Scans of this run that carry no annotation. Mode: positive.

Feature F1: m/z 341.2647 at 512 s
- 188.919:6
- 214.997:7
- 218.058:7
- 244.916:8
- 274.935:10
- 284.986:7
- 295.030:8
- 319.185:7
- 330.361:6
- 341.267:100

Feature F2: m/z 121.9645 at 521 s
- 103.944:10
- 118.531:8
- 121.965:100

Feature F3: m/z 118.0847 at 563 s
- 94.943:8
- 112.953:7
- 118.085:100

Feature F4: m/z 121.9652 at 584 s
- 97.004:5
- 98.941:5
- 105.070:5
- 121.964:100

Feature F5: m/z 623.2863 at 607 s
- 389.165:16
- 477.227:29
- 485.236:15
- 505.221:16
- 532.245:13
- 559.225:13
- 604.064:13
- 606.268:15
- 608.264:13
- 623.293:100

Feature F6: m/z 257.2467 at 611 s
- 139.147:13
- 153.122:13
- 175.947:12
- 203.089:13
- 204.052:12
- 237.222:16
- 239.149:13
- 246.240:12
- 252.131:15
- 257.250:100

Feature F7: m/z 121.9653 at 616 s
- 79.054:8
- 105.956:5
- 121.966:100

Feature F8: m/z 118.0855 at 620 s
- 94.937:4
- 118.086:100

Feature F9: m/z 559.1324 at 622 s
- 226.041:5
- 266.999:4
- 285.027:4
- 326.967:5
- 373.096:6
- 383.204:4
- 390.901:5
- 400.989:4
- 484.758:4
- 559.134:100

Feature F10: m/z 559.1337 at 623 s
- 227.045:3
- 301.050:4
- 357.063:4
- 373.109:4
- 412.075:4
- 450.913:6
- 497.910:4
- 532.003:4
- 556.333:4
- 559.136:100

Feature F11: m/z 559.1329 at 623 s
- 132.990:4
- 165.007:5
- 193.999:6
- 215.994:4
- 300.068:5
- 333.909:4
- 365.156:6
- 470.855:4
- 471.292:6
- 559.132:100

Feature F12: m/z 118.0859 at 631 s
- 82.929:5
- 118.085:100

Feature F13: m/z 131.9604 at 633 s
- 108.519:14
- 121.967:100

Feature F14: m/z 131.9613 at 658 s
- 97.006:8
- 100.012:14
- 102.942:10
- 111.020:13
- 117.933:5
- 121.965:100
- 122.960:10
- 123.961:10
- 130.170:12

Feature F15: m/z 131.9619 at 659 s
- 103.947:8
- 121.968:100
- 122.017:10
- 122.061:5
- 122.161:7
- 123.964:8

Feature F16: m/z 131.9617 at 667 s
- 108.520:11
- 121.966:100
- 131.961:14

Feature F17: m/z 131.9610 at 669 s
- 86.093:6
- 112.017:10
- 113.963:12
- 121.965:100

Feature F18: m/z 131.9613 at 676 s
- 80.941:8
- 81.934:4
- 121.966:100
- 122.968:5
- 123.963:14
- 125.952:7
- 131.960:11

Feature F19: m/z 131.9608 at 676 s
- 80.930:11
- 119.948:6
- 121.966:100
- 122.968:7

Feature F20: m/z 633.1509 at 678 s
- 167.050:3
- 208.033:3
- 223.062:4
- 225.077:3
- 299.082:3
- 302.052:3
- 364.791:3
- 373.097:4
- 374.085:3
- 633.148:100

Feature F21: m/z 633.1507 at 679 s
- 98.107:3
- 181.076:3
- 225.061:5
- 301.059:3
- 330.009:3
- 376.889:3
- 422.920:3
- 577.047:3
- 589.969:3
- 633.153:100

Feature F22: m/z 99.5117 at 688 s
- 88.005:48
- 97.008:100
- 98.008:29

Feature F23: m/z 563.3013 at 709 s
- 123.008:3
- 195.089:3
- 299.150:3
- 406.207:4
- 419.289:3
- 447.227:13
- 535.312:5
- 536.309:3
- 560.392:4
- 563.300:100

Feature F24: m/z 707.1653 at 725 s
- 224.995:3
- 225.039:4
- 300.067:3
- 301.016:3
- 373.100:7
- 429.082:3
- 494.226:4
- 542.850:3
- 556.275:3
- 707.168:100

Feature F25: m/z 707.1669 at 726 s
- 198.946:2
- 227.023:2
- 297.083:3
- 300.066:2
- 355.071:2
- 357.065:3
- 373.086:3
- 374.109:2
- 430.096:2
- 707.169:100

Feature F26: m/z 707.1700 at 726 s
- 195.080:3
- 216.008:3
- 225.043:3
- 227.056:3
- 230.950:3
- 253.184:3
- 297.078:3
- 316.210:3
- 465.298:4
- 707.168:100

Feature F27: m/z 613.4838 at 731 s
- 81.069:14
- 215.994:20
- 261.222:14
- 275.878:12
- 335.251:34
- 336.265:15
- 375.268:13
- 488.301:14
- 595.466:14
- 613.488:100

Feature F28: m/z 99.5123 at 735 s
- 87.985:14
- 88.008:40
- 89.000:19
- 97.009:100
- 98.004:33

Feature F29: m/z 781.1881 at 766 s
- 173.995:8
- 226.040:9
- 286.011:11
- 299.061:12
- 355.072:6
- 372.104:7
- 422.845:5
- 432.830:4
- 446.126:5
- 781.190:100

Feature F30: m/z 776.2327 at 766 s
- 167.060:26
- 225.041:40
- 299.067:68
- 300.063:41
- 355.072:61
- 357.070:26
- 359.028:39
- 360.028:39
- 371.107:100
- 430.103:31

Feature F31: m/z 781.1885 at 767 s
- 149.039:3
- 248.992:4
- 298.086:5
- 359.035:3
- 364.196:4
- 371.104:6
- 372.118:3
- 373.105:5
- 431.094:3
- 781.189:100

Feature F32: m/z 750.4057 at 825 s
- 331.190:4
- 387.201:6
- 432.122:4
- 447.144:5
- 473.192:4
- 693.345:9
- 709.387:100
- 710.384:60
- 711.384:41
- 712.381:30

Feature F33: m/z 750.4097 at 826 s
- 271.088:4
- 449.145:4
- 471.156:4
- 487.185:4
- 693.340:9
- 694.376:3
- 709.382:100
- 710.385:45
- 711.381:55
- 712.377:19

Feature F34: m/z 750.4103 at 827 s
- 387.214:5
- 487.186:6
- 505.181:4
- 693.354:7
- 694.344:9
- 695.352:6
- 709.384:100
- 710.388:47
- 711.381:33
- 712.385:17

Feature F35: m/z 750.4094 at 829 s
- 299.023:3
- 331.144:4
- 693.348:9
- 694.356:5
- 695.352:5
- 696.356:3
- 709.384:100
- 710.386:39
- 711.381:55
- 712.385:19

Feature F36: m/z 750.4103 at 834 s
- 333.066:5
- 471.170:4
- 473.144:4
- 677.313:4
- 693.346:12
- 709.382:100
- 710.384:50
- 711.380:32
- 712.378:19
- 713.391:7

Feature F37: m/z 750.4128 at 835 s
- 87.976:9
- 139.068:8
- 317.039:13
- 487.176:9
- 693.348:17
- 694.345:19
- 709.379:100
- 710.386:63
- 711.374:63
- 712.377:19

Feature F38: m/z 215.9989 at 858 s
- 80.948:17
- 87.975:42
- 90.979:10
- 127.052:10
- 135.965:10
- 160.032:9
- 173.988:100
- 175.992:14
- 202.128:9
- 215.997:10

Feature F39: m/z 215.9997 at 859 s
- 87.976:31
- 115.015:12
- 158.994:8
- 163.971:8
- 170.939:15
- 171.939:8
- 173.991:100
- 178.950:11
- 198.091:10
- 199.987:9

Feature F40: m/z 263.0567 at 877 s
- 121.968:23
- 133.962:8
- 144.983:30
- 146.979:28
- 181.002:100
- 182.002:15
- 183.002:19
- 190.998:12
- 204.020:50
- 215.217:10

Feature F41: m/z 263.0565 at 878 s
- 121.965:39
- 144.982:66
- 150.988:12
- 162.103:12
- 179.003:9
- 181.002:100
- 183.003:24
- 191.002:29
- 204.018:53
- 206.016:13

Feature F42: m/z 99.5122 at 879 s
- 78.998:12
- 83.085:6
- 88.005:37
- 89.003:5
- 97.010:100
- 97.074:2
- 98.005:23

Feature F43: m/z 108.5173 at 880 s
- 97.010:11
- 97.946:8
- 98.014:100
- 99.945:5
- 106.013:8

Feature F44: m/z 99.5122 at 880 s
- 76.933:2
- 88.004:44
- 88.087:1
- 89.002:10
- 96.985:2
- 97.009:100
- 98.007:29

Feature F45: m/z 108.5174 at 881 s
- 82.929:5
- 88.002:9
- 89.009:8
- 91.970:4
- 95.013:9
- 96.007:16
- 98.014:100
- 98.942:4
- 100.015:8
- 107.017:11

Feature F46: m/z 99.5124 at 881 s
- 74.942:3
- 78.998:6
- 83.994:4
- 87.004:3
- 88.004:43
- 88.999:6
- 92.946:3
- 96.013:3
- 97.009:100
- 98.007:21

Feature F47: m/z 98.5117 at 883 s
- 77.999:9
- 82.995:3
- 86.008:8
- 86.075:3
- 87.004:100
- 88.004:11
- 90.946:6
- 92.014:4
- 96.009:77
- 97.009:30

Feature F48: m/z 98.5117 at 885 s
- 77.002:2
- 77.999:7
- 82.994:3
- 86.007:4
- 87.004:100
- 88.004:5
- 90.949:3
- 95.012:3
- 96.009:59
- 97.009:21

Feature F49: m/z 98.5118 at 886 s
- 77.999:5
- 86.005:2
- 87.004:100
- 88.004:5
- 89.960:2
- 90.949:6
- 94.013:3
- 95.010:4
- 96.009:92
- 97.010:15

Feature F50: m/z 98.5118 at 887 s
- 78.001:8
- 86.006:10
- 87.004:100
- 88.006:11
- 88.022:4
- 90.007:3
- 95.011:8
- 96.008:93
- 96.107:3
- 97.009:15

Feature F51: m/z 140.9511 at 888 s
- 84.964:15
- 90.945:22
- 98.974:23
- 102.947:13
- 113.965:16
- 116.983:27
- 119.948:11
- 126.933:11
- 134.992:17
- 140.951:100

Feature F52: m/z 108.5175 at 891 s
- 77.999:10
- 82.998:10
- 86.005:10
- 87.004:100
- 90.948:12
- 95.008:9
- 96.009:82
- 97.023:14
- 105.013:5
- 106.034:19

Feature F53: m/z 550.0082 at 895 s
- 115.959:12
- 133.973:16
- 202.963:11
- 248.911:10
- 296.955:10
- 431.512:12
- 526.989:100
- 527.496:55
- 527.996:41
- 538.501:11

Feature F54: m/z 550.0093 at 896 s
- 115.959:50
- 133.971:14
- 151.980:13
- 469.808:10
- 523.240:10
- 525.993:31
- 526.987:100
- 527.496:37
- 527.989:34
- 536.991:21

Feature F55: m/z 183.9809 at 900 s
- 90.948:44
- 97.970:31
- 113.963:100
- 136.953:45
- 140.951:32
- 141.957:93
- 148.973:49
- 150.969:40
- 159.968:95
- 177.978:36

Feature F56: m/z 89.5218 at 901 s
- 76.937:12
- 77.999:20
- 87.004:100

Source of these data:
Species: Citrus medica
MS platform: maXis 4G
Preparation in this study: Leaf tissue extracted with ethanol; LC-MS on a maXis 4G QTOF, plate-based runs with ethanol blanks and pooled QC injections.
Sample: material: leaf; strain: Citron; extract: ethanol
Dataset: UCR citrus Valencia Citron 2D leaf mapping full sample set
